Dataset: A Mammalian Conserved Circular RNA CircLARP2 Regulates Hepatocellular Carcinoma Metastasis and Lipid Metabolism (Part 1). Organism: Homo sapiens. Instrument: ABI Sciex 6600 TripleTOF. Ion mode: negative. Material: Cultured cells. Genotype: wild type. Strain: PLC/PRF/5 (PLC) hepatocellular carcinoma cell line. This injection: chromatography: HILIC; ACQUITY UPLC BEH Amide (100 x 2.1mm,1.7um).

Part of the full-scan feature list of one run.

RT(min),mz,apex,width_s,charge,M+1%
11.61,114.936,1.5e3,5,-,-
11.62,149.028,9.4e2,4,-,-
11.63,213.183,1.1e3,2,-,-
11.63,232.924,2.4e3,5,-,-
11.63,141.016,2.0e3,6,-,-
11.63,256.233,1.0e3,5,-,-
11.63,185.155,3.6e3,6,-,-
11.63,152.036,1.5e3,9,-,-
11.63,166.015,9.5e2,7,-,-
11.66,141.924,1.7e3,12,-,-
11.66,293.182,9.0e2,2,-,-
11.67,248.973,2.7e3,8,-,-
11.67,219.179,1.3e3,1,-,-
11.67,160.935,1.1e3,3,-,-
11.67,197.020,9.0e2,11,-,-
11.68,183.136,2.1e3,2,-,-
11.68,227.200,9.2e2,2,-,-
11.68,114.934,1.5e3,4,-,-
11.68,172.141,9.1e2,2,-,-
11.69,265.149,1.8e3,2,-,-
11.69,223.027,1.3e3,8,-,-
11.70,115.076,9.4e2,4,-,-
11.70,160.937,8.8e2,4,-,-
11.71,239.128,1.2e3,3,-,-
11.72,236.095,9.0e2,9,-,-
11.72,231.943,1.8e3,10,-,-
11.73,141.014,1.9e3,3,-,-
11.73,129.092,1.5e3,21,-,-
11.73,219.175,1.4e3,6,-,-
11.73,183.140,2.9e3,9,-,-
11.74,255.232,3.7e3,6,-,-
11.75,265.146,1.7e3,2,-,-
11.75,119.016,9.1e2,4,-,-
11.76,134.894,1.0e3,5,-,-
11.76,176.986,9.9e2,2,-,-
11.78,212.006,8.8e2,8,-,-
11.79,135.044,1.1e3,5,-,-
11.79,248.970,2.6e3,6,-,-
11.79,283.265,2.0e3,2,-,-
11.79,114.935,1.3e3,6,-,-
11.80,220.146,2.1e3,10,1,20
11.80,172.143,1.4e3,10,-,-
11.80,213.186,1.2e3,3,1,13
11.82,666.061,1.0e3,21,-,-
11.82,223.027,1.3e3,4,-,-
11.82,248.974,2.7e3,2,-,-
11.83,283.262,2.4e3,8,-,-
11.83,231.943,2.1e3,6,-,-
11.83,160.939,1.1e3,1,-,-
11.83,293.175,9.2e2,6,-,-
11.84,241.218,9.6e2,6,-,-
11.84,137.025,8.9e2,11,-,-
11.84,152.034,1.6e3,10,-,-
11.84,75.009,9.6e2,7,-,-
11.84,141.017,3.0e3,15,-,-
11.84,213.184,1.0e3,2,-,-
11.85,233.157,2.8e3,6,-,-
11.85,158.125,1.6e3,3,1,8
11.86,172.145,9.4e2,2,-,-
11.88,119.946,1.2e3,22,-,-
11.88,171.105,1.0e3,3,-,-
11.88,223.026,1.2e3,1,-,-
11.89,138.018,2.7e3,4,1,11
11.92,220.148,1.5e3,6,-,-
11.92,401.895,9.3e2,5,-,-
11.92,265.148,2.1e3,12,-,-
11.92,172.141,1.1e3,2,-,-
11.93,183.139,2.2e3,7,-,-
11.94,134.894,1.1e3,8,-,-
